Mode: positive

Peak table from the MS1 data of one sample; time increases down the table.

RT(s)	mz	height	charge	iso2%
1075	525.703	3.8e1	-	-
1076	305.884	7.1e1	-	-
1076	129.961	4.1e1	-	-
1076	453.789	6.0e1	-	-
1076	262.872	4.1e1	-	-
1077	304.894	1.1e2	-	-
1077	153.002	6.2e1	-	-
1077	328.898	5.9e1	-	-
1077	138.997	5.8e1	-	-
1077	298.889	5.7e1	-	-
1077	180.994	5.2e1	-	-
1077	105.966	4.6e1	-	-
1077	509.718	4.3e1	-	-
1078	480.724	7.5e1	-	-
1078	263.872	6.5e1	-	-
1078	165.988	4.6e1	-	-
1078	109.023	4.2e1	-	-
1078	408.791	1.3e2	-	-
1078	171.997	9.2e1	-	-
1078	155.993	6.7e1	-	-
1079	276.897	6.6e1	-	-
1079	597.656	5.5e1	-	-
1079	509.725	5.1e1	-	-
1079	112.960	4.5e1	-	-
1079	259.893	1.1e2	-	-
1079	256.875	9.1e1	-	-
1080	114.969	1.3e2	-	-
1080	371.799	4.6e1	-	-
1081	112.965	4.9e1	-	-
1081	200.999	3.9e1	-	-
1081	277.870	4.7e1	-	-
1082	404.816	4.1e1	-	-
1082	126.968	4.7e1	-	-
1083	481.728	4.0e1	-	-
1083	361.799	3.9e1	-	-
1083	318.798	6.1e1	-	-
1083	288.895	5.6e1	-	-
1083	131.974	4.3e1	-	-
1085	276.899	5.8e1	-	-
1085	244.869	4.0e1	-	-
1092	145.937	4.3e1	-	-
1093	182.983	1.3e2	-	-
1093	151.952	4.0e1	-	-
1097	111.971	6.2e1	-	-
1100	182.983	8.2e1	-	-
1100	149.956	4.3e1	-	-
1100	145.931	4.2e1	-	-
1102	246.868	7.5e1	-	-
1103	158.003	4.7e1	-	-
1103	117.938	4.0e1	-	-
1112	246.866	5.4e1	-	-
1113	145.930	3.9e1	-	-
1118	145.934	4.6e1	-	-
1122	145.932	5.7e1	-	-
1129	145.931	5.1e1	-	-
1146	145.933	6.7e1	-	-
1148	163.944	4.1e1	-	-
1154	130.971	4.6e1	-	-
1159	145.939	6.1e1	-	-
